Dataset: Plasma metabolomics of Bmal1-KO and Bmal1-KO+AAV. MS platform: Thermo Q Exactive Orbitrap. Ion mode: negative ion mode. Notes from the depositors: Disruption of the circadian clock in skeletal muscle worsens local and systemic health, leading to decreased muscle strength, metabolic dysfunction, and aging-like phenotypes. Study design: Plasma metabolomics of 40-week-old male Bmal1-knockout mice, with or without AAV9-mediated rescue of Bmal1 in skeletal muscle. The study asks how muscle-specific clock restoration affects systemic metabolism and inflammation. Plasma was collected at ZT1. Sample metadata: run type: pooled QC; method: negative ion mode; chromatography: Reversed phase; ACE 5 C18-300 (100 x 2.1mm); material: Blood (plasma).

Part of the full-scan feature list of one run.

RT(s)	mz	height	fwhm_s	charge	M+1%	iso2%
147	94.980	4.0e4	5	-	-	-
147	257.006	3.7e4	4	-	-	-
147	101.021	2.9e4	3	-	-	-
147	286.996	2.3e4	1	-	-	-
147	267.042	8.5e4	2	-	-	-
147	138.971	8.4e4	4	-	-	-
147	346.988	4.0e4	3	-	-	-
147	118.999	4.0e4	6	-	-	-
147	79.957	3.8e4	2	-	-	-
147	112.955	3.7e4	3	-	-	-
147	172.958	3.5e4	4	-	-	-
147	261.053	3.2e4	2	-	-	-
147	371.012	2.5e4	2	-	-	-
147	167.018	2.5e4	3	-	-	-
147	125.950	2.3e4	1	-	-	-
147	122.975	1.8e5	4	-	-	-
147	206.085	1.5e5	3	-	-	-
147	103.040	1.2e5	8	-	-	-
147	72.992	5.9e4	96	-	-	-
147	105.019	4.5e4	3	-	-	-
147	73.029	4.4e4	3	-	-	-
147	123.984	4.3e4	3	-	-	-
147	140.986	1.3e5	11	-	-	-
147	222.968	6.6e4	3	-	-	-
147	99.008	5.7e4	14	-	-	-
147	125.991	3.7e4	4	-	-	-
147	266.923	3.3e4	4	-	-	-
147	90.985	2.8e4	5	-	-	-
148	152.986	7.7e4	4	-	-	-
148	103.003	3.0e4	5	-	-	-
148	231.000	8.2e4	3	-	-	-
148	176.984	6.1e4	5	-	-	-
148	211.003	4.7e4	5	-	-	-
148	140.969	4.7e4	3	-	-	-
148	146.923	4.3e4	32	-	-	-
148	266.957	2.3e4	4	-	-	-
148	188.998	2.0e4	2	-	-	-
148	151.007	1.9e4	3	-	-	-
148	313.036	1.3e5	3	1	13	9
148	209.007	7.0e4	4	-	-	-
